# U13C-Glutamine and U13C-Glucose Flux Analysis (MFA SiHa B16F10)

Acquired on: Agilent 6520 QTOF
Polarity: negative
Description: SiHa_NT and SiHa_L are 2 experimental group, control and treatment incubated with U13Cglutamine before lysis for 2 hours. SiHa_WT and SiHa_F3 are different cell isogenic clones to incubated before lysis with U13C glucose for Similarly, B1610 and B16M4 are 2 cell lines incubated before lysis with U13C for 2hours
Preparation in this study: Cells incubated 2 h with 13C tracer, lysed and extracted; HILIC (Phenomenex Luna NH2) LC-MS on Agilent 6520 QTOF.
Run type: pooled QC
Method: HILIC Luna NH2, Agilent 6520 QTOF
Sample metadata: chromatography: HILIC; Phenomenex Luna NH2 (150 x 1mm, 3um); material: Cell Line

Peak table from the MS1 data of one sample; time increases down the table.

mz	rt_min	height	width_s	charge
258.042	15.35	1.3e3	17	-
416.269	15.37	1.5e3	103	-
208.937	15.39	3.3e3	23	-
195.036	15.40	2.2e3	33	-
261.126	15.44	1.3e3	18	-
272.885	15.44	1.2e3	46	-
154.030	15.45	2.0e3	19	-
285.048	15.47	1.4e3	21	-
318.148	15.49	1.2e3	28	-
285.100	15.50	1.7e3	20	-
193.059	15.52	1.5e3	15	-
442.113	15.55	2.6e3	15	1
167.045	15.55	1.3e3	22	-
357.229	15.55	1.2e3	6	-
431.230	15.57	3.8e3	28	-
511.124	15.57	1.5e3	24	-
145.063	15.57	1.3e3	9	-
377.193	15.57	1.3e3	20	-
352.045	15.59	1.9e3	23	-
155.082	15.59	1.9e3	22	-
473.287	15.59	1.3e3	55	-
312.097	15.60	2.7e3	23	-
660.130	15.60	1.2e3	16	-
238.083	15.62	2.3e3	21	-
313.093	15.62	2.2e3	17	-
673.098	15.62	1.7e3	19	1
277.111	15.62	1.7e3	12	-
211.082	15.62	1.6e3	25	-
160.009	15.64	3.1e3	22	-
343.213	15.64	2.8e3	24	-
570.091	15.64	2.4e3	21	1
640.159	15.64	2.3e3	18	-
210.091	15.64	2.2e3	24	-
432.254	15.64	1.9e3	26	-
314.531	15.64	1.8e3	10	-
181.062	15.64	1.7e3	24	-
417.222	15.64	1.5e3	7	-
127.054	15.64	1.2e3	13	-
366.020	15.65	3.1e3	29	-
312.094	15.65	3.0e3	14	-
210.089	15.65	2.1e3	28	-
197.057	15.65	1.8e3	21	-
329.199	15.65	1.7e3	7	-
145.062	15.65	1.7e3	23	-
318.144	15.65	1.5e3	8	-
332.072	15.65	1.5e3	22	-
262.090	15.65	1.2e3	10	-
260.091	15.67	3.2e3	20	-
410.053	15.67	2.4e3	21	1
275.105	15.67	2.3e3	38	-
651.117	15.67	2.0e3	16	1
315.183	15.67	2.0e3	24	-
153.068	15.67	1.2e3	25	-
276.103	15.67	1.2e3	34	-
351.186	15.69	2.7e3	23	-
488.029	15.69	2.6e3	21	-
701.088	15.69	1.8e3	21	1
179.046	15.69	1.7e3	15	-
145.099	15.69	1.6e3	45	-
345.035	15.69	1.3e3	14	-
346.036	15.69	1.2e3	26	-
667.192	15.70	1.8e3	20	-
337.900	15.70	1.5e3	51	-
184.111	15.70	1.4e3	23	-
695.080	15.70	1.4e3	21	-
208.935	15.70	1.3e3	6	-
198.088	15.70	1.3e3	23	-
141.065	15.72	1.3e3	17	-
335.904	15.72	1.3e3	44	-
474.032	15.72	1.3e3	21	-
265.005	15.72	1.2e3	18	-
314.033	15.74	2.2e3	16	-
372.025	15.75	3.9e3	31	-
351.050	15.75	1.9e3	6	-
641.209	15.75	1.7e3	18	1
417.214	15.75	1.5e3	11	-
436.972	15.77	2.3e3	37	-
229.090	15.77	1.5e3	14	-
313.095	15.77	1.4e3	14	-
529.172	15.77	1.3e3	11	-
440.873	15.77	1.2e3	49	-
258.923	15.80	3.7e3	59	-
388.001	15.80	1.5e3	32	-
286.913	15.80	1.3e3	21	-
292.893	15.82	3.9e3	57	-
304.060	15.82	1.5e3	32	-
319.084	15.82	1.2e3	21	-
235.176	15.82	1.2e3	23	-
199.971	15.84	2.4e3	12	-
396.866	15.84	1.8e3	38	-
345.039	15.84	1.2e3	8	-
454.113	15.85	3.9e3	16	-
379.145	15.85	1.5e3	10	-
660.133	15.89	3.2e3	15	1
155.950	15.89	3.0e3	136	-
265.150	15.89	2.9e3	60	-
274.101	15.89	2.0e3	11	-
208.937	15.89	1.4e3	15	-
155.075	15.89	1.2e3	12	-
233.924	15.89	1.1e3	9	-
